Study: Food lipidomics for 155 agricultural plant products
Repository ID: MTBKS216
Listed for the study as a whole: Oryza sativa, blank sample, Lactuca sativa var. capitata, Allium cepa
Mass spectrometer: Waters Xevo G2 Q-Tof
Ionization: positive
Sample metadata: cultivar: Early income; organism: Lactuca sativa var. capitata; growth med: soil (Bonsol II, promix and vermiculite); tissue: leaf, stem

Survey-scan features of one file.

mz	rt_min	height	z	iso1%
1041.805	9.66	3.6e2	-	-
923.842	9.66	3.2e2	1	87
450.356	9.66	3.0e2	-	-
391.277	9.67	1.0e3	-	-
536.437	9.67	8.5e2	-	-
748.613	9.67	8.1e2	-	-
149.026	9.68	6.9e2	-	-
1109.756	9.68	5.9e2	-	-
279.159	9.68	3.4e2	-	-
1063.898	9.69	1.1e3	-	-
1025.830	9.69	8.4e2	-	-
1110.727	9.69	4.7e2	-	-
1136.979	9.69	4.0e2	-	-
873.600	9.69	3.2e2	-	-
1138.955	9.69	3.0e2	-	-
884.836	9.70	4.6e2	-	-
1111.750	9.71	1.1e3	1	51
1110.765	9.71	6.7e2	-	-
1092.896	9.71	4.2e2	-	-
695.449	9.71	3.5e2	-	-
167.030	9.71	3.1e2	-	-
747.603	9.72	1.4e3	-	-
1049.910	9.72	4.9e2	-	-
188.960	9.72	4.1e2	-	-
1136.937	9.72	4.1e2	-	-
715.504	9.74	6.3e2	-	-
1046.882	9.74	5.8e2	-	-
1090.916	9.74	5.3e2	-	-
1026.816	9.74	3.7e2	-	-
1046.907	9.75	5.4e2	-	-
409.386	9.75	4.6e2	-	-
1150.975	9.75	3.8e2	-	-
1064.890	9.75	3.3e2	-	-
183.151	9.75	3.1e2	-	-
1109.740	9.76	7.9e2	-	-
391.296	9.76	6.2e2	-	-
1048.873	9.77	5.6e2	1	62
716.508	9.77	4.8e2	-	-
983.869	9.77	4.7e2	1	86
689.488	9.77	3.7e2	-	-
982.879	9.78	7.1e2	-	-
575.508	9.79	4.6e2	1	42
906.841	9.79	4.6e2	-	-
1109.723	9.79	3.6e2	-	-
171.136	9.79	3.5e2	-	-
691.520	9.80	4.3e2	-	-
167.034	9.80	3.5e2	-	-
782.570	9.81	6.8e2	-	-
667.701	9.81	4.2e2	-	-
638.676	9.81	3.8e2	-	-
338.344	9.81	3.6e2	-	-
716.521	9.81	3.1e2	-	-
149.931	9.81	1.0e3	-	-
190.959	9.81	8.6e2	-	-
392.289	9.81	4.5e2	-	-
712.517	9.81	3.7e2	-	-
1150.993	9.81	3.1e2	-	-
1500.417	9.82	1.0e3	-	-
893.531	9.82	8.3e2	1	47
1503.418	9.82	5.9e2	-	-
111.091	9.82	3.8e2	-	-
188.957	9.83	7.9e2	-	-
149.026	9.83	6.7e2	-	-
808.791	9.83	5.8e2	-	-
151.120	9.83	5.0e2	-	-
691.499	9.83	4.7e2	-	-
832.808	9.83	7.3e2	-	-
807.807	9.83	4.5e2	-	-
806.794	9.83	1.2e3	-	-
690.518	9.83	8.8e2	-	-
871.586	9.83	8.3e2	1	79
849.818	9.83	3.0e2	-	-
391.283	9.84	1.6e3	-	-
871.540	9.84	1.1e3	-	-
872.579	9.84	8.6e2	-	-
1427.974	9.84	4.3e2	-	-
170.128	9.84	1.1e3	-	-
806.769	9.84	7.2e2	-	-
806.804	9.84	6.6e2	-	-
1541.413	9.84	6.3e2	-	-
808.830	9.84	5.9e2	-	-
893.545	9.84	5.9e2	-	-
649.681	9.84	5.4e2	1	32
1505.426	9.84	3.9e2	-	-
697.479	9.84	3.5e2	-	-
780.544	9.84	3.3e2	-	-
149.022	9.85	1.1e3	-	-
188.961	9.85	8.9e2	-	-
714.497	9.85	1.2e3	-	-
639.689	9.85	4.2e2	-	-
808.801	9.86	8.9e2	-	-
758.577	9.86	3.1e2	-	-
190.958	9.87	1.1e3	-	-
833.810	9.87	5.5e2	-	-
279.160	9.87	4.3e2	-	-
139.124	9.87	3.4e2	-	-
1541.436	9.87	8.7e2	1	61
1544.444	9.87	4.9e2	-	-
873.558	9.87	3.7e2	-	-
859.803	9.87	3.4e2	-	-
